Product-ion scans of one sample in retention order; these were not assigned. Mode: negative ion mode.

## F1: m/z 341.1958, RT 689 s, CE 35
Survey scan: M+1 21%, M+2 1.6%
very strong: [341.197]
strong: [185.008]
medium: [184.015, 183.012]
weak: [185.017, 216.989, 236.996, 172.000, 199.023, 186.015]

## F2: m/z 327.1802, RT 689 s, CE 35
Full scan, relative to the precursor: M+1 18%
very strong: [327.181]
strong: [185.008]
medium: [242.986, 184.015]
weak: [183.012, 186.015, 262.993, 61.988, 243.876, 283.881, 155.934, 212.780]

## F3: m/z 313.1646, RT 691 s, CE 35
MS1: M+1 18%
very strong: [313.165]
strong: [185.008]
medium: [183.012, 184.015]
weak: [185.016, 149.997, 149.981, 150.006, 186.016, 75.970, 207.060, 286.754, 115.144, 70.077, 60.959, 100.889]

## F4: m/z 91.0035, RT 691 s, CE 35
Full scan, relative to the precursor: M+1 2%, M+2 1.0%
very strong: [60.706, 83.038, 60.736, 58.908, 80.352]

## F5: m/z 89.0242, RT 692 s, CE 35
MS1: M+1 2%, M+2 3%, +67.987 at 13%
very strong: [89.024]
medium: [68.393, 62.378]
weak: [76.906, 51.712, 51.878, 56.135, 63.215]

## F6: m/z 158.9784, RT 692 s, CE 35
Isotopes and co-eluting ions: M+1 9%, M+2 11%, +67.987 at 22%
very strong: [102.988]
strong: [130.983]
medium: [68.995]
weak: [86.993]

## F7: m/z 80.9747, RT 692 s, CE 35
very strong: [56.140, 50.376, 63.906, 53.216, 74.931]

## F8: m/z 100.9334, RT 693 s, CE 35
very strong: [65.366, 72.562, 60.871, 76.330, 78.162, 87.006, 64.412, 50.623]

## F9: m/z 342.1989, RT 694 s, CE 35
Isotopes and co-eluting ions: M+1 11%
very strong: [342.198]
medium: [185.008, 186.011]
weak: [185.016, 184.014, 186.019, 183.011, 313.268, 92.108, 57.982, 236.893, 179.060, 76.089, 179.224, 174.837, 75.974, 61.042]

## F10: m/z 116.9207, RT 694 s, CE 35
very strong: [99.925]
weak: [100.926]

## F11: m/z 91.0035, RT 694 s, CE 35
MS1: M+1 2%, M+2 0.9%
very strong: [58.701, 84.781, 86.992, 58.596, 85.579]

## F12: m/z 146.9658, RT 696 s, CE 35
very strong: [61.988]

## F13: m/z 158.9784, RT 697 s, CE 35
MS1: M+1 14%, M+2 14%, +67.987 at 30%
very strong: [102.988, 130.983]
medium: [68.995, 86.993]
weak: [117.004, 70.998]

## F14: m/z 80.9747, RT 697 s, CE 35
very strong: [74.257, 58.560, 61.101, 65.096]

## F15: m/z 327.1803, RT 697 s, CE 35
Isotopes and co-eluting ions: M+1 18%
very strong: [327.180]
strong: [185.007]
medium: [242.986, 184.015, 183.012]
weak: [185.017, 191.946, 92.995, 61.988, 186.015, 308.300, 57.940, 89.958]

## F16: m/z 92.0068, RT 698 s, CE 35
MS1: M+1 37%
very strong: [51.053, 53.975, 69.069, 53.893, 57.046, 55.918, 81.949]

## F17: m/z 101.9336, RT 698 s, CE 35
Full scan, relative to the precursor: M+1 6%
very strong: [98.756, 51.810, 81.815, 82.832]

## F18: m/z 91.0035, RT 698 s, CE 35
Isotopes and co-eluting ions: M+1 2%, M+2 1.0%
very strong: [83.890, 68.033, 77.885]

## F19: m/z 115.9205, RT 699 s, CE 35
very strong: [99.925, 115.920]
weak: [83.931]

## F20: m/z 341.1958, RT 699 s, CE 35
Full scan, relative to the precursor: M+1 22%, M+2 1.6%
very strong: [341.197]
strong: [185.008]
medium: [184.015, 183.012]
weak: [186.016, 185.016, 216.989]

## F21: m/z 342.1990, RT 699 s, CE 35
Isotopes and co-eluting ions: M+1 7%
very strong: [342.198]
medium: [185.008, 186.010]
weak: [185.016, 184.015, 187.019, 183.011, 333.837, 74.986, 86.968, 127.847, 51.922, 72.010, 116.037]

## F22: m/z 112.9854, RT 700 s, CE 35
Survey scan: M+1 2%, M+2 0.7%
very strong: [68.995]

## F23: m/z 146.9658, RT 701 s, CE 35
very strong: [61.988]

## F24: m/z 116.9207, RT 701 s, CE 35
very strong: [99.925]
weak: [100.926]

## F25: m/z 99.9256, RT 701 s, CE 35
very strong: [99.925, 69.226]
strong: [85.053, 66.783, 76.219, 71.803, 55.818, 73.248, 55.801]

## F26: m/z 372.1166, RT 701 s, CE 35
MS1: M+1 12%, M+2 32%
very strong: [174.956, 228.989]
strong: [248.995, 372.117, 146.961]
medium: [304.914, 118.899, 269.001, 149.977, 149.985, 150.002, 103.912, 150.009, 119.907, 304.202, 149.969]

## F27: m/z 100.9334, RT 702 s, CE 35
very strong: [50.588, 69.526, 51.506, 53.799, 90.155]

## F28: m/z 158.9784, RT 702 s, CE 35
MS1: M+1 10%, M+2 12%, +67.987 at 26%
very strong: [102.988]
strong: [130.983]
medium: [68.996]
weak: [86.993, 70.998]

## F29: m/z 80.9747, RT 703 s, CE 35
very strong: [64.542, 51.752, 66.982, 57.332]

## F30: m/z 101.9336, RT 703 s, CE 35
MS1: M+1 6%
very strong: [94.244, 62.496, 73.424, 92.549, 97.385, 88.047, 85.189, 51.767, 87.914, 76.892]

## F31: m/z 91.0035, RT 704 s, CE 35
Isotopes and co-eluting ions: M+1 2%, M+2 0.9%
very strong: [61.517, 54.874, 56.935]

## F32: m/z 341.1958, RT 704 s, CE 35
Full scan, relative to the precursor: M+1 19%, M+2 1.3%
very strong: [341.197]
medium: [185.008, 186.016]
weak: [184.014, 183.012, 216.989, 236.995, 199.023]

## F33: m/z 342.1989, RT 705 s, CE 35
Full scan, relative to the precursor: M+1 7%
very strong: [342.198]
medium: [185.008]
weak: [186.010, 185.016, 187.018, 85.065, 321.682, 183.010, 70.985, 54.003, 67.090, 71.955, 292.210]

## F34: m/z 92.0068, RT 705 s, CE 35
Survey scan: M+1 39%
very strong: [70.931, 71.066, 76.578, 73.706, 62.301, 83.087, 54.166, 50.222, 65.271, 54.086]

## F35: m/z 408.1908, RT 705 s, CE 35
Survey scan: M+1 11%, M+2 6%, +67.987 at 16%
very strong: [340.203]
medium: [339.200, 341.196]
weak: [183.011, 304.983, 61.988]

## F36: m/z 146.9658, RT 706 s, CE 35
very strong: [61.988]

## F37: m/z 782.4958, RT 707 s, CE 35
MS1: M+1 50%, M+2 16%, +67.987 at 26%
very strong: [253.217]
strong: [281.248, 714.508]

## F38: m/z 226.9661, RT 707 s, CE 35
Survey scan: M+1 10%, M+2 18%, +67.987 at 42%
very strong: [130.983]
strong: [142.992, 158.978, 92.995, 102.988]
medium: [162.998, 86.993]
weak: [70.998]

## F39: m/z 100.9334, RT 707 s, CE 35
very strong: [62.935, 98.135, 89.460, 72.759, 76.820]

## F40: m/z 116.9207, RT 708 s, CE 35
very strong: [99.925]
weak: [100.926]

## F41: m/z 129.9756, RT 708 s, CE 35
very strong: [61.988]

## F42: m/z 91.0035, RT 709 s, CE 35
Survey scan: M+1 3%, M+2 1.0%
very strong: [53.322, 69.309, 50.892, 55.637]

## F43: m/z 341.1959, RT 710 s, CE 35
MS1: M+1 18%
very strong: [341.197]
strong: [185.008]
medium: [216.989, 186.016, 236.995]
weak: [183.012, 185.016, 184.015, 257.001, 50.995, 143.080]

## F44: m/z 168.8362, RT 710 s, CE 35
very strong: [168.836]
medium: [77.015]
weak: [60.024, 85.095, 58.919, 103.934, 57.939]

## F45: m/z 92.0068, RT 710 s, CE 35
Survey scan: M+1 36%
very strong: [51.755, 58.628, 56.759]

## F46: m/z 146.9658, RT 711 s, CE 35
very strong: [61.988]

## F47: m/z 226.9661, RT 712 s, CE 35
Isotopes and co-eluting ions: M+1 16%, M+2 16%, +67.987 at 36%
very strong: [130.983]
strong: [142.992, 92.995, 158.978, 102.988, 162.999]
medium: [86.993]
weak: [114.988, 141.841, 112.078, 154.836, 83.943, 66.945, 91.864, 102.002]

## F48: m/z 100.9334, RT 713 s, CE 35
very strong: [93.927, 64.731, 72.781, 70.446, 65.023]

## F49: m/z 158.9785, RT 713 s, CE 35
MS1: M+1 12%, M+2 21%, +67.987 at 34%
very strong: [102.988, 130.983]
medium: [86.993, 68.995]
weak: [70.998, 117.004]

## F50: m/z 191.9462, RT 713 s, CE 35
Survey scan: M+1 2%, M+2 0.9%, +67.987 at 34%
very strong: [61.988]
weak: [163.951]

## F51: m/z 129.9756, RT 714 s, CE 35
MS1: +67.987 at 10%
very strong: [61.988]

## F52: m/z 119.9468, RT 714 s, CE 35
very strong: [61.988]

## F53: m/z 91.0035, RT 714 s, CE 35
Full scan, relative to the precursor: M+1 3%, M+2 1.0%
very strong: [69.261, 79.408, 51.121, 60.144, 80.653]

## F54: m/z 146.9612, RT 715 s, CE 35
very strong: [61.988]

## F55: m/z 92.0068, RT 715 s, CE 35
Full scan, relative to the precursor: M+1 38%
very strong: [83.797, 61.770, 63.087, 56.853, 76.446]
strong: [54.272]

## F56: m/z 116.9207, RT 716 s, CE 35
very strong: [99.925]
weak: [100.925]

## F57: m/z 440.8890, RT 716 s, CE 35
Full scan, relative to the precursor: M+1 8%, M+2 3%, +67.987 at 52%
very strong: [174.956]
strong: [304.914, 146.961]
medium: [311.168]
weak: [183.012, 96.960, 316.983]

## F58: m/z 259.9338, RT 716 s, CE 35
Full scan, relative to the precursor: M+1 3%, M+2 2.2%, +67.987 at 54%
very strong: [61.988]
strong: [191.946]
medium: [163.951]
weak: [154.992, 150.004]

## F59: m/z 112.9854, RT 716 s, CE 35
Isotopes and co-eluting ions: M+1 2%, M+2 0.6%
very strong: [68.995]

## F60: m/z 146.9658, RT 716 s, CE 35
very strong: [61.988]

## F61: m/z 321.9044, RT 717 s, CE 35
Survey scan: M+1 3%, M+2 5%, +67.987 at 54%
very strong: [61.988, 191.946]
medium: [163.951]
weak: [146.960, 283.331, 119.027, 201.994, 306.775, 188.132, 178.202, 312.800]

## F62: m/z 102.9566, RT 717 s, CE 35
very strong: [95.487, 80.133, 69.678, 53.294, 50.094, 51.313]

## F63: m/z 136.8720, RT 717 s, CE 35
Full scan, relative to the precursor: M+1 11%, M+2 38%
very strong: [93.034, 69.986]
strong: [90.009, 63.905, 97.012]

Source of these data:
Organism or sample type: Vibrio cholerae
Instrument: Thermo Fusion Orbitrap
Strain: N16961 background
Material: bacterial cells
Method: rp neg
Run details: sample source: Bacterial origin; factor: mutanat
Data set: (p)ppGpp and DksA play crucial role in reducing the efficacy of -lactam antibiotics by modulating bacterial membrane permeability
